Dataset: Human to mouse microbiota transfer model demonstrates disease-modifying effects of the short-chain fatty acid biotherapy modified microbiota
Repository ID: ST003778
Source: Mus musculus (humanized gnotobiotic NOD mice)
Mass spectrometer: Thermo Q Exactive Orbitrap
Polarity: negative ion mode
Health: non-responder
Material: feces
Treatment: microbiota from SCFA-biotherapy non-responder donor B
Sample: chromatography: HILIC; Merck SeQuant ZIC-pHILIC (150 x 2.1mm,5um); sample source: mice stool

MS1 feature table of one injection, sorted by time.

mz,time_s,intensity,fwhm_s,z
106.0409,20,6.3e5,6,1
106.0409,61,1.1e6,4,1
106.0409,86,1.1e6,6,1
106.0409,121,7.0e5,14,1
106.0410,175,2.0e6,4,-
107.0362,175,4.1e5,4,-
109.0406,175,3.7e5,4,-
145.0517,175,2.6e5,4,-
487.3051,176,9.8e5,10,1
713.4731,176,3.2e5,8,-
106.0409,183,1.0e6,6,-
923.5051,183,1.0e6,14,-
509.2495,184,2.3e6,17,2
715.5110,184,6.4e5,8,-
1019.5037,184,5.4e5,12,-
738.5073,185,2.7e6,13,1
326.7270,185,6.6e5,10,-
462.7567,185,6.2e5,8,-
495.3486,186,8.6e5,11,-
924.5085,186,6.3e5,9,1
473.2472,186,4.5e5,6,-
616.4611,186,4.4e5,6,-
366.3453,186,4.2e5,6,-
632.4962,186,3.5e5,6,-
442.3364,186,3.2e5,5,-
865.5016,187,1.4e6,12,1
480.3226,187,1.4e6,12,-
666.0594,187,1.3e6,13,1
486.2565,187,1.3e6,13,-
449.2481,187,1.1e6,13,-
460.2405,187,6.6e5,7,-
510.7579,187,6.3e5,10,-
572.4392,187,5.4e5,5,-
578.4856,187,4.0e5,7,-
778.5266,187,3.8e5,8,-
647.4882,187,3.7e5,5,-
549.3213,187,3.6e5,5,-
279.7345,187,3.3e5,6,-
714.5087,188,1.1e6,12,-
489.2755,188,1.1e6,10,-
587.4310,188,7.5e5,6,1
606.4460,188,6.6e5,5,-
430.3763,188,6.0e5,6,-
453.8596,188,4.5e5,8,-
739.5860,188,3.2e5,6,-
286.2224,189,2.5e6,11,2
475.2883,189,2.2e6,13,-
527.3037,189,9.6e5,8,-
625.4757,189,7.2e5,5,-
569.4735,189,7.0e5,5,-
296.2349,189,5.8e5,6,-
348.7345,189,4.3e5,6,-
589.4461,190,2.5e6,14,1
294.2201,190,1.7e6,8,-
576.4708,190,1.3e6,10,-
609.4720,190,9.0e5,6,-
435.7340,190,8.4e5,4,-
277.7188,190,6.1e5,5,-
415.3575,191,2.8e6,11,-
365.3419,191,2.1e6,8,-
492.3222,191,1.3e6,13,-
653.5105,191,1.2e6,10,-
437.2670,191,1.2e6,5,-
608.4598,191,7.8e5,7,-
509.3284,191,2.8e6,13,-
549.4521,192,1.8e6,13,-
312.2986,192,1.0e6,6,-
639.4933,193,2.4e6,3,-
605.4413,193,1.6e6,11,-
429.3729,194,2.5e6,9,-
339.1995,194,2.4e6,7,-
491.2792,195,2.8e6,3,-
311.2227,196,2.4e6,8,-
235.1701,228,2.8e6,13,-
583.2814,229,2.1e6,5,-
251.2019,234,2.5e6,7,-
433.3316,235,2.9e6,18,-
431.3150,237,2.5e6,11,-
91.0399,237,1.7e6,6,-
628.3240,238,2.4e6,11,-
491.2776,239,2.4e6,8,-
247.1625,245,2.7e6,7,-
255.2769,246,2.8e6,11,-
582.3393,246,2.8e6,24,-
340.1876,246,2.4e6,10,-
373.2590,247,2.7e6,23,-
251.2015,247,1.9e6,21,-
564.2707,247,2.2e6,17,-
502.3249,248,2.7e6,7,-
369.2272,249,1.9e6,14,-
281.2891,250,2.6e6,5,-
373.2381,250,2.3e6,7,-
628.3242,250,2.3e6,17,-
599.3189,250,2.0e6,8,-
478.2919,250,2.0e6,5,-
439.1843,250,1.8e6,7,-
445.3315,251,2.6e6,13,-
455.3205,252,2.1e6,8,-
407.1736,254,2.8e6,18,-
553.3191,254,1.8e6,5,-
